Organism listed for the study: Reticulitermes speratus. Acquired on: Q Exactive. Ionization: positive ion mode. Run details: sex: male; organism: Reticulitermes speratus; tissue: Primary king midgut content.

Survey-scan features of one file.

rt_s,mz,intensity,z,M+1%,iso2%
3436,465.867,2.7e4,-,-,-
3438,541.947,8.1e4,1,32,-
3438,427.815,4.3e4,-,-,-
3438,627.820,3.5e4,-,-,-
3438,394.293,2.2e4,-,-,-
3438,356.279,2.1e4,-,-,-
3438,272.186,2.1e4,-,-,-
3438,626.776,2.1e4,-,-,-
3440,304.266,7.2e4,-,-,-
3440,747.566,2.1e4,-,-,-
3443,422.103,7.7e4,-,-,-
3443,230.248,3.3e4,-,-,-
3443,280.175,2.3e4,-,-,-
3445,499.037,7.7e4,-,-,-
3445,590.927,6.3e4,-,-,-
3445,232.968,2.8e4,-,-,-
3445,304.297,2.4e4,-,-,-
3447,482.897,3.5e4,-,-,-
3447,537.536,2.1e4,-,-,-
3452,363.967,7.6e4,-,-,-
3452,361.993,3.0e4,-,-,-
3452,521.020,2.7e4,-,-,-
3452,405.926,2.6e4,-,-,-
3454,256.087,8.5e4,-,-,-
3454,304.266,6.8e4,-,-,-
3454,550.876,2.6e4,-,-,-
3456,335.972,3.2e4,-,-,-
3458,530.901,8.8e4,-,-,-
3458,687.878,4.6e4,1,31,-
3460,438.379,7.2e4,-,-,-
3460,565.851,2.6e4,-,-,-
3460,399.347,2.6e4,-,-,-
3460,626.777,2.3e4,-,-,-
3463,335.221,2.4e4,-,-,-
3463,227.164,2.1e4,-,-,-
3465,468.845,8.7e4,-,-,-
3465,480.157,2.1e4,-,-,-
3467,304.306,3.7e4,-,-,-
3467,416.179,2.8e4,-,-,-
3467,457.272,2.6e4,-,-,-
3467,527.859,2.5e4,-,-,-
3467,304.204,2.2e4,-,-,-
3470,514.093,4.3e4,-,-,-
3470,270.214,3.5e4,-,-,-
3470,435.077,3.3e4,-,-,-
3472,252.102,3.6e4,-,-,-
3472,570.909,3.0e4,-,-,-
3472,443.095,2.5e4,-,-,-
3474,515.846,3.6e4,-,-,-
3474,494.812,3.3e4,-,-,-
3474,354.933,3.0e4,-,-,-
3474,251.047,2.6e4,-,-,-
3474,601.914,2.5e4,-,-,-
3474,457.223,2.3e4,-,-,-
3474,540.162,2.3e4,-,-,-
3476,223.097,5.4e4,-,-,-
3476,258.243,3.3e4,-,-,-
3476,583.958,2.8e4,-,-,-
3476,483.408,2.4e4,-,-,-
3476,582.832,2.1e4,-,-,-
3478,612.098,2.7e4,-,-,-
3480,446.007,4.3e4,-,-,-
3480,447.118,3.6e4,-,-,-
3480,235.099,3.6e4,-,-,-
3480,232.006,2.4e4,-,-,-
3485,595.809,4.1e4,-,-,-
3485,558.102,2.6e4,-,-,-
3485,351.947,2.5e4,-,-,-
3485,318.227,2.4e4,-,-,-
3485,625.819,2.2e4,-,-,-
3487,359.993,8.8e4,-,-,-
3487,260.034,3.0e4,-,-,-
3487,359.947,2.9e4,-,-,-
3487,648.010,2.2e4,-,-,-
3490,702.537,4.6e4,-,-,-
3490,455.997,3.4e4,-,-,-
3490,347.993,3.2e4,-,-,-
3490,259.071,2.7e4,-,-,-
3490,294.045,2.5e4,-,-,-
3490,655.925,2.3e4,-,-,-
3492,446.120,6.0e4,-,-,-
3492,362.045,5.1e4,-,-,-
3492,487.872,4.3e4,-,-,-
3492,635.962,3.3e4,-,-,-
3492,265.143,2.6e4,-,-,-
3494,472.841,5.2e4,-,-,-
3494,539.954,2.9e4,-,-,-
3496,424.025,4.7e4,-,-,-
3496,598.046,4.5e4,-,-,-
3496,273.122,3.8e4,-,-,-
3498,396.162,4.9e4,-,-,-
3498,346.032,2.1e4,-,-,-
3500,304.302,3.2e4,-,-,-
3500,420.989,3.1e4,3,64,-
3500,289.237,2.8e4,-,-,-
3500,579.835,2.4e4,-,-,-
3500,470.351,2.1e4,-,-,-
3502,304.234,4.5e4,-,-,-
3502,541.911,2.9e4,-,-,-
3502,399.347,2.8e4,-,-,-
3502,255.159,2.5e4,-,-,-
3502,373.999,2.3e4,-,-,-
3502,762.219,2.3e4,-,-,-
3505,295.152,7.6e4,-,-,-
3505,414.269,2.7e4,-,-,-
3505,321.032,2.3e4,-,-,-
3505,509.873,2.1e4,-,-,-
3507,292.153,3.9e4,-,-,-
3507,659.514,2.5e4,-,-,-
3509,431.238,2.5e4,-,-,-
3509,398.022,2.3e4,-,-,-
3509,280.175,2.1e4,-,-,-
3509,273.206,2.1e4,-,-,-
3511,630.770,7.7e4,-,-,-
3511,631.963,7.5e4,-,-,-
3511,528.875,6.5e4,-,-,-
3511,687.878,6.0e4,-,-,-
3511,470.812,5.7e4,-,-,-
3511,589.895,4.8e4,-,-,-
3511,467.835,4.3e4,-,-,-
3511,627.820,3.9e4,-,-,-
3511,552.874,3.5e4,-,-,-
3511,644.822,3.1e4,-,-,-
3511,381.018,2.5e4,-,-,-
3511,257.095,2.2e4,-,-,-
3511,349.998,2.1e4,-,-,-
3513,238.064,4.7e4,-,-,-
3515,342.264,5.6e4,-,-,-
3515,732.875,4.2e4,-,-,-
3515,403.075,3.8e4,-,-,-
3515,332.279,3.0e4,-,-,-
3515,599.804,2.4e4,-,-,-
3515,686.834,2.3e4,-,-,-
3518,382.110,3.6e4,-,-,-
3518,325.292,3.4e4,-,-,-
3518,489.009,3.1e4,-,-,-
3519,304.266,6.8e4,-,-,-
3519,421.025,3.0e4,-,-,-
3519,416.169,2.8e4,-,-,-
3519,451.789,2.3e4,-,-,-
3522,395.071,5.3e4,-,-,-
3522,555.853,3.2e4,-,-,-
3522,598.807,3.1e4,-,-,-
3522,249.185,2.5e4,-,-,-
3522,234.091,2.4e4,-,-,-
3522,406.973,2.4e4,-,-,-
3524,309.858,3.2e4,-,-,-
3526,387.952,2.5e4,-,-,-
3526,604.922,2.1e4,-,-,-
3529,551.799,6.2e4,-,-,-
3529,511.872,4.1e4,-,-,-
3529,516.055,2.2e4,-,-,-
3531,331.002,8.8e4,-,-,-
3531,355.118,3.6e4,-,-,-
3531,221.047,2.3e4,-,-,-
3531,384.017,2.2e4,-,-,-
3533,439.988,2.3e4,-,-,-
3533,367.991,2.2e4,-,-,-
3535,304.234,4.8e4,-,-,-
3535,615.487,2.6e4,-,-,-
3535,304.300,2.6e4,-,-,-
3535,270.279,2.5e4,-,-,-
3537,554.773,2.7e4,-,-,-
3537,304.310,2.4e4,-,-,-
3540,408.051,4.7e4,-,-,-
3540,358.995,3.3e4,-,-,-
3540,481.015,3.0e4,-,-,-
3540,408.787,2.9e4,-,-,-
3540,461.981,2.5e4,-,-,-
3540,229.199,2.5e4,-,-,-
3540,703.540,2.3e4,-,-,-
3540,471.847,2.1e4,-,-,-
3542,394.353,4.9e4,-,-,-
3544,453.784,8.1e4,-,-,-
3544,481.888,7.9e4,-,-,-
3544,690.828,5.5e4,-,-,-
3544,531.872,5.3e4,-,-,-
3544,274.274,4.7e4,-,-,-
3544,532.899,4.7e4,-,-,-
3544,657.925,4.1e4,-,-,-
3544,465.867,3.7e4,-,-,-
3544,351.947,2.6e4,-,-,-
3544,320.091,2.3e4,-,-,-
3544,313.273,2.2e4,-,-,-
3546,485.011,2.4e4,-,-,-
3546,287.205,2.3e4,-,-,-
3546,494.947,2.2e4,-,-,-
3549,245.043,2.4e4,-,-,-
3549,251.998,2.3e4,-,-,-
3551,412.178,6.2e4,-,-,-
3551,251.200,5.8e4,-,-,-
3551,221.043,2.3e4,-,-,-
3553,536.994,4.0e4,-,-,-
3553,500.041,2.8e4,-,-,-
3553,511.095,2.3e4,-,-,-
3553,412.074,2.2e4,-,-,-
3553,516.055,2.2e4,-,-,-
3553,593.598,2.2e4,-,-,-
3553,439.382,2.2e4,-,-,-
3556,304.266,7.4e4,-,-,-
